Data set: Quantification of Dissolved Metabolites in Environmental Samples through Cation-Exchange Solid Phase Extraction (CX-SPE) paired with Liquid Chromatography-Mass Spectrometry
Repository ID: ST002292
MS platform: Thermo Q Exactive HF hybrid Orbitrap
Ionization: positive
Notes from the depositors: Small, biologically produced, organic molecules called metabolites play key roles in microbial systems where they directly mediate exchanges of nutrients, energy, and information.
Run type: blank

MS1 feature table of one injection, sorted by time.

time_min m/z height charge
0.63 398.994 2.3e4 -
0.63 178.986 2.1e4 -
0.63 164.093 1.9e4 -
0.63 344.228 1.9e4 -
0.63 257.165 1.8e4 -
0.63 240.233 1.7e4 -
0.63 227.281 1.7e4 -
0.63 308.197 1.6e4 -
0.63 258.243 1.5e4 -
0.65 663.454 2.5e4 -
0.65 131.118 1.5e4 -
0.66 421.048 2.2e4 -
0.66 384.978 2.1e4 -
0.66 394.234 2.0e4 -
0.66 357.967 1.7e4 -
0.66 75.094 1.7e4 -
0.66 261.121 1.7e4 -
0.66 140.118 1.6e4 -
0.68 318.170 2.3e4 -
0.68 145.986 1.8e4 -
0.68 173.132 1.8e4 -
0.71 154.086 2.1e4 -
0.71 102.075 1.6e4 -
0.72 158.081 1.7e4 -
0.74 106.066 1.8e4 -
0.74 179.990 1.7e4 -
0.74 251.223 1.5e4 -
0.76 177.113 1.9e4 -
0.76 286.212 1.4e4 -
0.77 153.066 1.5e4 -
0.79 89.060 2.5e4 -
0.79 119.086 2.2e4 -
0.79 115.095 1.6e4 -
0.80 391.190 2.7e4 -
0.80 161.050 2.1e4 -
0.80 212.164 1.9e4 -
0.80 226.108 1.8e4 -
0.80 111.075 1.6e4 -
0.80 96.058 1.4e4 -
0.82 447.161 3.1e4 -
0.82 331.202 2.2e4 -
0.82 398.994 1.6e4 -
0.83 209.013 2.2e4 -
0.83 202.217 1.6e4 -
0.83 452.322 1.6e4 -
0.83 370.186 1.5e4 -
0.83 94.053 1.3e4 -
0.85 540.535 3.1e4 -
0.85 396.169 2.9e4 -
0.85 191.129 2.6e4 -
0.85 60.082 1.5e4 -
0.85 136.112 1.4e4 -
0.87 410.184 2.0e4 -
0.87 493.327 1.9e4 -
0.87 217.107 1.9e4 -
0.87 127.050 1.7e4 -
0.87 112.095 1.6e4 -
0.88 67.030 2.2e4 -
0.90 244.264 2.5e4 -
0.90 382.201 2.4e4 -
0.90 178.986 2.1e4 -
0.90 578.274 2.1e4 -
0.90 170.027 2.0e4 -
0.90 163.123 1.8e4 -
0.90 145.986 1.6e4 -
0.91 140.118 1.7e4 -
0.91 105.034 1.4e4 -
0.93 158.081 1.9e4 -
0.93 252.025 1.8e4 -
0.93 281.150 1.6e4 -
0.93 121.076 1.6e4 -
0.93 421.234 1.5e4 -
0.93 61.062 1.5e4 -
0.93 409.104 1.5e4 -
0.95 405.054 7.1e4 -
0.95 366.211 2.7e4 -
0.95 108.045 1.8e4 -
0.95 193.159 1.7e4 -
0.96 315.301 3.0e4 -
0.96 252.049 2.5e4 -
0.96 371.229 2.2e4 -
0.96 141.114 1.9e4 -
0.96 152.071 1.7e4 -
0.96 524.216 1.7e4 -
0.96 170.129 1.5e4 -
0.96 159.031 1.4e4 -
0.98 126.078 3.9e4 -
0.98 412.390 3.5e4 -
0.98 194.129 2.3e4 -
0.98 288.144 1.9e4 -
0.98 181.109 1.7e4 -
0.98 153.066 1.5e4 -
0.99 180.113 1.6e4 -
0.99 88.059 1.4e4 -
1.01 318.301 2.3e4 -
1.01 164.093 2.2e4 -
1.01 215.103 1.9e4 -
1.01 94.046 1.6e4 -
1.03 126.086 2.8e4 -
1.03 227.183 2.2e4 -
1.03 354.336 1.9e4 -
1.03 317.171 1.6e4 -
1.03 251.055 1.5e4 -
1.04 449.338 3.9e4 -
1.04 126.077 3.7e4 -
1.04 216.066 2.2e4 -
1.04 371.327 2.1e4 -
1.04 312.041 2.0e4 -
1.04 169.097 1.8e4 -
1.04 211.169 1.6e4 -
1.06 224.100 2.8e4 -
1.06 406.057 2.4e4 -
1.06 182.190 2.1e4 -
1.06 226.211 2.1e4 -
1.06 113.046 1.9e4 -
1.06 96.058 1.6e4 -
1.06 138.055 1.4e4 -
1.07 214.127 2.2e4 -
1.07 195.113 2.1e4 -
1.07 461.273 1.7e4 -
1.07 647.459 1.6e4 -
1.07 156.138 1.4e4 -
1.07 283.165 1.3e4 -
1.09 314.179 2.0e4 -
1.10 175.098 2.6e4 -
1.10 132.056 2.2e4 -
1.10 156.102 2.0e4 -
1.10 82.049 1.7e4 -
1.10 88.022 1.6e4 -
1.15 310.311 1.9e4 -
1.15 241.003 1.5e4 -
1.17 410.375 2.0e4 -
1.17 89.060 2.0e4 -
1.17 179.990 1.9e4 -
1.17 158.081 1.7e4 -
1.17 141.066 1.7e4 -
1.17 101.035 1.7e4 -
1.17 251.223 1.5e4 -
1.17 316.175 1.5e4 -
1.18 371.092 3.3e4 -
1.18 236.081 3.0e4 -
1.18 247.166 2.8e4 -
1.18 461.139 1.6e4 -
1.18 106.066 1.6e4 -
1.20 209.129 2.0e4 -
1.20 717.126 1.7e4 -
1.20 150.128 1.4e4 -
1.20 316.321 1.3e4 -
1.22 179.035 1.9e4 -
1.22 251.055 1.8e4 -
1.22 103.095 1.8e4 -
1.22 158.118 1.5e4 -
1.23 211.294 2.4e4 -
1.23 229.118 2.3e4 -
1.23 299.160 2.0e4 -
1.23 406.223 1.8e4 -
1.23 410.183 1.8e4 -
1.23 155.087 1.6e4 -
1.23 198.112 1.6e4 -
1.23 119.086 1.6e4 -
1.23 432.388 1.5e4 -
1.25 67.030 2.1e4 -
1.25 399.347 2.1e4 -
1.25 245.079 1.9e4 -
1.25 100.040 1.8e4 -
1.25 141.139 1.6e4 -
1.25 111.075 1.5e4 -
1.26 149.014 2.3e4 -
1.26 71.050 1.3e4 -
1.28 150.091 2.2e4 -
1.28 251.985 1.9e4 -
1.28 230.118 1.9e4 -
1.28 134.118 1.6e4 -
1.30 226.108 2.1e4 -
1.30 181.097 2.0e4 -
1.30 218.211 1.7e4 -
1.31 289.249 2.3e4 -
1.31 717.127 1.9e4 -
1.31 369.101 1.9e4 -
1.31 212.901 1.7e4 -
1.31 77.039 1.4e4 -
1.33 126.077 3.2e4 -
1.33 258.243 1.6e4 -
1.34 217.089 2.0e4 -
1.34 144.102 1.5e4 -
1.36 397.166 2.0e4 -
1.36 281.150 1.6e4 -
1.36 82.053 1.4e4 -
1.37 628.195 3.1e4 -
1.37 702.214 2.7e4 -
1.37 398.994 2.1e4 -
1.37 319.055 1.9e4 -
1.37 257.165 1.8e4 -
1.37 152.107 1.7e4 -
1.37 163.087 1.6e4 -
1.39 554.176 3.7e4 -
1.39 680.480 2.7e4 -
1.39 335.978 2.1e4 -
1.39 215.103 1.9e4 -
1.39 143.118 1.9e4 -
